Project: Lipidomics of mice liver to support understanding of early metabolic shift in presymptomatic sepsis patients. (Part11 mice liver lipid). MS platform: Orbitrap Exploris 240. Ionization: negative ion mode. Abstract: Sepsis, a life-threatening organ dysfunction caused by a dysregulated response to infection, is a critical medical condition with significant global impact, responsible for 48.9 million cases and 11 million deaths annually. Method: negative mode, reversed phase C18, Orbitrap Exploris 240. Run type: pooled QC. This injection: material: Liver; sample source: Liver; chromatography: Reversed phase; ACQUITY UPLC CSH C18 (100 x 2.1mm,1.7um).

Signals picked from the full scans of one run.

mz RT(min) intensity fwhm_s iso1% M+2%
989.488 9.79 2.5e5 14 - -
377.273 9.79 1.5e5 17 - -
808.102 9.80 6.2e5 13 - -
1056.471 9.80 1.9e5 16 - -
1006.538 9.81 1.4e5 15 - -
993.073 9.82 3.4e5 9 - -
992.073 9.82 3.0e5 9 - -
1057.044 9.82 2.5e5 10 - -
963.119 9.83 1.3e6 8 81 81
816.554 9.83 5.8e5 10 60 -
1076.165 9.83 2.6e5 9 41 -
948.593 9.83 1.6e5 13 51 -
1071.167 9.85 1.4e6 10 92 96
880.606 9.85 1.4e6 11 59 18
1037.119 9.85 9.2e5 9 83 72
977.152 9.85 6.5e5 8 67 70
1048.012 9.86 5.1e5 5 62 47
1058.042 9.86 4.0e5 7 55 49
1056.043 9.86 3.8e5 9 - -
982.044 9.86 3.7e5 5 76 95
1046.013 9.86 3.2e5 7 99 -
988.045 9.86 2.1e5 6 63 41
229.874 9.86 1.5e5 16 - -
1139.154 9.88 4.2e5 9 92 92
1063.136 9.88 2.7e5 9 79 56
1114.136 9.88 2.4e5 9 97 55
1062.138 9.88 2.4e5 9 - -
1061.138 9.88 2.2e5 10 - -
968.107 9.89 1.9e5 10 - -
1088.156 9.90 2.2e5 8 106 105
207.837 9.91 2.2e5 11 - -
205.840 9.91 1.9e5 12 - -
1113.135 9.92 2.1e5 9 - -
947.178 9.93 5.0e5 11 80 69
288.936 9.93 2.4e5 16 - -
219.845 9.95 4.0e5 12 - -
221.842 9.95 2.6e5 12 - -
310.931 9.95 2.1e5 13 - -
372.901 9.95 2.0e5 13 - -
304.914 9.96 7.8e5 18 6 -
242.943 9.96 4.2e5 14 - -
440.889 9.96 2.4e5 12 - -
378.918 9.97 1.6e5 12 - -
215.868 9.98 1.5e5 13 - -
1021.184 10.00 1.1e6 9 63 49
1046.200 10.00 1.7e5 7 92 81
1019.182 10.01 7.0e5 7 96 -
1097.199 10.01 4.1e5 8 87 88
1053.167 10.01 3.1e5 20 90 96
256.955 10.02 1.4e6 97 - -
943.185 10.02 2.0e5 8 78 98
956.536 10.04 1.6e5 17 - -
983.205 10.05 1.2e6 11 94 92
1096.524 10.05 3.8e5 17 55 25
951.532 10.05 1.7e5 16 - -
766.539 10.06 9.6e5 10 50 16
1088.127 10.06 2.5e5 12 - -
915.560 10.08 3.4e5 14 - -
945.574 10.08 2.3e5 14 - -
968.572 10.08 2.1e5 11 28 -
729.106 10.08 1.7e5 10 - -
961.552 10.09 1.1e6 14 - -
817.158 10.09 8.3e5 10 74 69
822.562 10.09 5.5e5 13 - -
727.108 10.09 3.3e5 12 - -
908.208 10.09 2.7e5 10 74 43
641.107 10.09 2.1e5 8 - -
1035.562 10.09 1.9e5 17 - -
642.107 10.09 1.7e5 6 57 -
1012.558 10.09 1.7e5 16 - -
203.074 10.09 1.7e5 12 - -
1044.509 10.09 1.5e5 15 - -
820.562 10.10 1.2e6 14 - -
882.553 10.10 6.5e5 14 58 19
907.207 10.10 2.8e5 10 - -
1102.088 10.10 1.9e5 11 - -
770.564 10.10 1.9e5 3 - -
1101.089 10.10 1.6e5 12 - -
863.163 10.10 1.6e5 7 72 67
1089.125 10.10 1.4e5 10 - -
1029.539 10.11 5.4e5 15 36 -
972.190 10.11 4.2e5 7 - -
1090.507 10.11 3.8e5 16 54 -
950.524 10.11 3.1e5 16 - -
889.552 10.11 2.6e5 15 - -
728.107 10.11 2.5e5 10 - -
939.160 10.11 2.3e5 10 - -
940.161 10.11 2.3e5 9 66 47
201.071 10.11 1.5e5 12 - -
967.568 10.12 4.9e5 14 - -
598.099 10.12 2.8e5 9 54 -
1039.118 10.12 2.5e5 10 - -
1034.554 10.12 2.5e5 18 - -
992.566 10.12 2.2e5 14 - -
964.571 10.12 2.1e5 14 53 -
1072.095 10.12 1.8e5 20 - -
1132.136 10.12 1.6e5 11 82 67
831.696 10.12 1.6e5 10 - -
946.573 10.12 1.5e5 12 52 -
1003.171 10.13 5.0e5 13 - -
847.581 10.13 4.2e5 15 - -
203.087 10.13 3.8e5 11 - -
1128.169 10.13 3.4e5 13 91 -
944.571 10.13 3.0e5 14 - -
951.233 10.13 1.7e5 14 93 95
850.112 10.13 1.5e5 8 69 -
1103.085 10.13 1.5e5 8 72 -
1007.164 10.14 1.2e6 12 82 72
1012.205 10.14 7.2e5 8 95 57
1011.208 10.14 7.0e5 10 - -
921.150 10.14 6.7e5 8 83 60
1079.187 10.14 6.6e5 12 83 88
821.566 10.14 6.5e5 14 - -
914.553 10.14 4.0e5 14 - -
982.539 10.14 2.3e5 14 - -
890.550 10.14 2.2e5 16 - -
1018.510 10.14 2.1e5 17 66 -
1021.516 10.14 1.6e5 10 49 -
966.505 10.14 1.6e5 16 - -
966.565 10.15 9.3e5 15 - -
888.550 10.15 5.6e5 15 - -
962.555 10.15 4.9e5 13 - -
1001.173 10.15 4.0e5 13 - -
1037.119 10.15 4.0e5 10 84 -
1036.116 10.15 3.8e5 5 - -
830.695 10.15 3.4e5 12 - -
830.672 10.15 2.6e5 10 - -
823.564 10.15 2.6e5 13 - -
801.127 10.15 2.2e5 12 78 -
1073.094 10.15 1.9e5 8 105 -
1100.089 10.15 1.8e5 11 - -
849.111 10.15 1.7e5 10 - -
993.570 10.15 1.5e5 7 - -
916.562 10.15 1.5e5 14 - -
1131.137 10.15 1.4e5 10 - -
1110.117 10.15 1.4e5 8 - -
1028.536 10.16 1.0e6 14 - -
1002.173 10.16 4.4e5 12 - -
207.976 10.16 2.9e5 22 - -
848.584 10.16 2.3e5 15 57 -
203.082 10.16 1.5e5 10 - -
1004.169 10.17 3.9e5 13 67 41
1083.181 10.17 2.2e5 17 - -
1045.518 10.18 1.8e5 12 54 -
716.523 10.21 1.4e6 14 45 12
1158.494 10.21 2.0e5 18 70 -
1130.168 10.21 1.9e5 13 - -
856.606 10.22 1.2e6 14 53 -
953.122 10.22 1.1e6 12 - -
221.025 10.22 9.5e5 48 - -
935.112 10.22 4.4e5 11 - -
924.594 10.22 1.5e5 12 - -
784.511 10.22 1.4e5 10 42 -
954.122 10.23 1.1e6 12 92 54
493.242 10.23 9.8e5 47 - -
204.974 10.24 2.0e5 34 - -
1139.154 10.25 5.5e5 9 100 102
1063.137 10.26 3.9e5 9 76 60
341.049 10.26 3.8e5 12 17 -
254.957 10.26 1.6e5 9 - -
937.111 10.27 4.2e5 12 - -
1061.138 10.27 3.4e5 8 93 -
1089.160 10.27 3.0e5 5 95 59
1187.135 10.28 4.0e5 8 87 89
219.845 10.28 3.2e5 8 - -
1113.136 10.28 2.1e5 9 - -
1198.029 10.28 1.4e5 6 69 75
242.943 10.29 4.0e5 11 - -
440.889 10.29 2.4e5 13 - -
1191.134 10.29 1.5e5 7 45 -
288.936 10.30 2.8e5 13 - -
207.837 10.30 1.6e5 9 - -
938.110 10.32 3.8e5 10 56 27
221.842 10.32 2.0e5 9 - -
310.931 10.32 1.7e5 12 - -
378.918 10.32 1.6e5 10 - -
917.186 10.33 1.3e6 6 73 58
936.112 10.33 4.9e5 13 - -
926.081 10.33 3.3e5 5 62 87
903.152 10.34 5.2e5 5 73 65
977.163 10.34 4.3e5 6 90 89
996.082 10.34 3.1e5 8 - -
998.085 10.34 2.7e5 4 63 49
1007.122 10.34 2.5e5 3 86 53
1006.121 10.34 2.5e5 4 - -
988.046 10.34 2.0e5 3 50 47
924.078 10.34 1.9e5 4 48 -
932.108 10.34 1.5e5 3 - -
372.901 10.35 2.2e5 12 - -
972.203 10.35 1.9e5 5 30 -
947.185 10.35 1.8e5 8 - -
943.184 10.36 3.1e5 10 74 101
1090.123 10.37 3.6e5 7 43 -
997.078 10.37 2.3e5 10 - -
970.200 10.38 3.8e5 5 - -
891.193 10.38 3.7e5 13 68 -
1069.218 10.38 3.3e5 7 72 45
1174.151 10.38 1.8e5 4 - -
1125.173 10.39 1.4e6 19 - -
1127.173 10.39 7.4e5 9 - -
